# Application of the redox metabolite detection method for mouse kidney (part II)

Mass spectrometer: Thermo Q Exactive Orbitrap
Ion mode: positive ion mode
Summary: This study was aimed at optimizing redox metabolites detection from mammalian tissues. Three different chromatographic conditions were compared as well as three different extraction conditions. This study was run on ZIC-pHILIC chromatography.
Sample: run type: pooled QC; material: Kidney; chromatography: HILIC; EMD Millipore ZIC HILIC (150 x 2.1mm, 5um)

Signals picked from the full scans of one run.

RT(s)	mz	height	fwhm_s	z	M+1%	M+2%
609	652.053	2.0e5	15	1	16	-
609	315.058	1.8e5	15	-	-	-
609	320.034	1.6e5	17	-	-	-
609	227.063	1.3e5	15	-	-	-
609	288.155	9.8e4	13	-	-	-
609	314.074	8.9e4	13	-	-	-
609	233.026	7.3e4	17	-	-	-
609	422.036	7.3e4	9	-	-	-
609	337.040	7.2e4	9	-	-	-
609	420.163	5.9e4	15	-	-	-
609	292.082	5.5e4	13	-	-	-
609	405.009	5.0e4	15	-	-	-
609	336.008	4.4e4	13	-	-	-
609	100.024	4.0e4	41	-	-	-
609	101.060	3.5e4	24	-	-	-
611	357.122	3.1e5	17	-	-	-
611	176.066	2.7e5	13	-	-	-
611	245.061	2.4e5	13	-	-	-
611	511.097	2.2e5	15	-	-	-
611	112.050	9.1e4	15	-	-	-
611	217.191	7.6e4	26	-	-	-
611	131.118	6.8e4	71	-	-	-
611	144.987	6.6e4	22	-	-	-
611	428.176	6.6e4	13	-	-	-
611	280.092	6.4e4	15	-	-	-
611	533.079	6.2e4	9	-	-	-
611	674.035	5.8e4	15	-	-	-
611	261.155	5.4e4	13	-	-	-
611	123.117	4.8e4	44	-	-	-
611	286.176	4.6e4	9	-	-	-
611	360.060	4.2e4	9	-	-	-
611	113.060	4.1e4	41	-	-	-
611	154.086	3.8e4	33	-	-	-
611	358.209	3.6e4	11	-	-	-
611	115.095	3.4e4	31	-	-	-
611	102.091	3.2e4	9	-	-	-
613	450.158	2.9e5	13	1	17	-
613	319.124	2.6e5	15	-	-	-
613	341.107	2.4e5	13	-	-	-
613	527.158	1.8e5	22	-	-	-
613	174.998	1.3e5	25	-	-	-
613	451.007	1.3e5	20	-	-	-
613	382.989	5.8e4	13	-	-	-
613	615.155	5.4e4	9	-	-	-
613	193.008	5.1e4	24	-	-	-
613	270.982	4.7e4	15	-	-	-
613	170.129	4.6e4	20	-	-	-
613	330.202	4.5e4	9	-	-	-
613	300.166	4.2e4	9	-	-	-
613	179.064	4.0e4	17	-	-	-
613	230.175	3.6e4	31	-	-	-
613	260.053	3.3e4	9	-	-	-
615	255.064	2.3e5	15	-	-	-
615	156.987	1.8e5	24	-	-	-
615	244.092	1.6e5	15	-	-	-
615	236.998	1.6e5	28	-	-	-
615	484.111	1.2e5	17	-	-	-
615	303.166	9.6e4	13	-	-	-
615	191.066	9.2e4	17	-	-	-
615	228.018	7.1e4	25	-	-	-
615	292.955	7.1e4	20	-	-	-
615	451.240	6.9e4	13	-	-	-
615	353.111	6.5e4	11	-	-	-
615	282.118	6.2e4	15	-	-	-
615	214.969	5.8e4	11	-	-	-
615	256.094	4.4e4	11	-	-	-
615	304.100	4.2e4	11	-	-	-
615	271.129	4.0e4	9	-	-	-
615	568.185	4.0e4	11	-	-	-
615	358.981	3.7e4	23	-	-	-
615	576.410	3.2e4	17	-	-	-
615	684.202	3.1e4	11	-	-	-
615	212.953	2.8e4	11	-	-	-
618	196.980	1.7e5	24	-	-	-
618	175.082	1.2e5	20	-	-	-
618	232.043	7.8e4	39	-	-	-
618	367.121	7.6e4	17	-	-	-
618	277.046	6.5e4	13	-	-	-
618	262.103	5.9e4	20	-	-	-
618	293.989	5.6e4	24	-	-	-
618	245.074	5.3e4	15	-	-	-
618	439.142	5.0e4	15	-	-	-
618	74.098	4.7e4	11	-	-	-
618	366.108	4.4e4	9	-	-	-
618	371.229	4.2e4	9	-	-	-
618	208.973	4.1e4	22	-	-	-
618	145.985	3.9e4	26	-	-	-
618	116.053	3.1e4	9	-	-	-
620	285.155	1.6e5	28	-	-	-
620	213.048	7.2e4	20	-	-	-
620	231.097	7.1e4	15	-	-	-
620	156.138	4.2e4	61	-	-	-
620	187.144	3.2e4	9	-	-	-
622	300.191	2.7e5	15	1	18	-
622	126.103	2.0e5	28	-	-	-
622	233.149	9.3e4	28	-	-	-
622	172.097	4.6e4	15	-	-	-
622	225.196	4.4e4	20	-	-	-
622	241.118	4.3e4	11	-	-	-
622	192.167	4.3e4	28	-	-	-
622	268.190	4.3e4	39	-	-	-
622	396.916	4.2e4	13	-	-	-
622	321.129	3.8e4	9	-	-	-
622	89.060	3.8e4	20	-	-	-
622	143.040	3.4e4	13	-	-	-
622	211.169	3.2e4	11	-	-	-
622	169.086	3.1e4	11	-	-	-
622	236.897	3.1e4	9	-	-	-
622	189.123	2.9e4	9	-	-	-
622	223.063	2.9e4	11	-	-	-
622	186.944	2.9e4	9	-	-	-
622	522.203	2.7e4	9	-	-	-
624	263.013	2.6e5	15	-	-	-
624	393.018	2.2e5	13	-	-	-
624	162.929	1.8e5	17	-	-	-
624	202.921	1.2e5	17	-	-	-
624	283.140	1.2e5	15	-	-	-
624	235.092	1.0e5	15	-	-	-
624	290.084	9.0e4	37	-	-	-
624	415.000	8.3e4	9	-	-	-
624	144.927	6.4e4	26	-	-	-
624	284.995	6.4e4	9	-	-	-
624	96.957	6.2e4	28	-	-	-
624	427.031	5.7e4	13	-	-	-
624	387.010	4.5e4	9	-	-	-
624	322.910	3.7e4	15	-	-	-
624	684.202	3.6e4	11	-	-	-
624	337.160	3.5e4	15	-	-	-
624	268.893	3.5e4	9	-	-	-
624	177.055	3.3e4	13	-	-	-
624	287.221	3.2e4	9	-	-	-
624	109.101	2.9e4	9	-	-	-
624	149.060	2.8e4	13	-	-	-
624	394.112	2.8e4	9	-	-	-
626	136.950	6.3e4	17	-	-	-
626	316.188	5.6e4	26	-	-	-
626	234.918	5.6e4	13	-	-	-
626	168.946	4.8e4	11	-	-	-
626	431.166	4.7e4	15	-	-	-
626	294.206	3.9e4	37	-	-	-
626	180.087	3.6e4	15	-	-	-
626	252.123	3.3e4	9	-	-	-
626	122.006	3.3e4	9	-	-	-
626	226.159	3.2e4	22	-	-	-
626	153.127	2.9e4	9	-	-	-
628	490.073	1.1e5	11	-	-	-
628	512.056	8.4e4	11	-	-	-
628	277.139	8.1e4	17	-	-	-
628	436.142	5.5e4	11	-	-	-
628	278.098	4.8e4	13	-	-	-
628	176.164	4.3e4	20	-	-	-
628	534.038	3.9e4	9	-	-	-
628	278.269	3.9e4	31	-	-	-
631	207.972	1.6e5	13	-	-	-
631	348.991	9.4e4	9	-	-	-
631	241.947	7.3e4	11	-	-	-
631	247.964	5.6e4	9	-	-	-
631	353.207	5.3e4	13	-	-	-
631	214.032	5.2e4	36	-	-	-
631	253.008	5.1e4	20	-	-	-
631	263.967	5.0e4	9	-	-	-
631	363.970	4.7e4	9	-	-	-
631	252.997	4.3e4	24	-	-	-
631	345.959	4.2e4	9	-	-	-
631	409.183	3.9e4	17	-	-	-
631	281.940	3.2e4	9	-	-	-
631	180.159	3.1e4	22	-	-	-
633	262.150	2.0e5	13	-	-	-
633	286.176	1.5e5	15	-	-	-
633	241.985	1.3e5	15	-	-	-
633	120.966	1.2e5	17	-	-	-
633	300.095	1.0e5	11	-	-	-
633	220.999	9.8e4	13	-	-	-
633	309.165	9.1e4	15	-	-	-
633	219.966	8.4e4	13	-	-	-
633	364.994	7.5e4	11	-	-	-
633	422.224	6.8e4	11	-	-	-
633	427.219	6.6e4	9	-	-	-
633	205.022	6.4e4	13	-	-	-
633	342.974	6.0e4	9	-	-	-
633	179.982	5.1e4	15	-	-	-
633	204.134	4.5e4	9	-	-	-
633	293.084	4.1e4	9	-	-	-
633	97.028	3.6e4	17	-	-	-
633	256.094	3.4e4	17	-	-	-
633	188.129	2.9e4	11	-	-	-
635	220.003	1.4e5	17	-	-	-
635	347.229	1.0e5	13	-	-	-
635	284.079	8.9e4	17	1	30	-
635	446.046	7.3e4	9	-	-	-
635	424.064	6.9e4	9	-	-	-
635	343.012	6.4e4	11	-	-	-
635	201.964	5.2e4	13	-	-	-
635	197.984	4.8e4	9	-	-	-
635	257.124	4.5e4	9	-	-	-
635	320.992	4.5e4	9	-	-	-
635	160.181	3.8e4	41	-	-	-
635	156.149	3.6e4	26	-	-	-
635	237.108	3.3e4	15	-	-	-
637	283.967	2.3e5	15	-	-	-
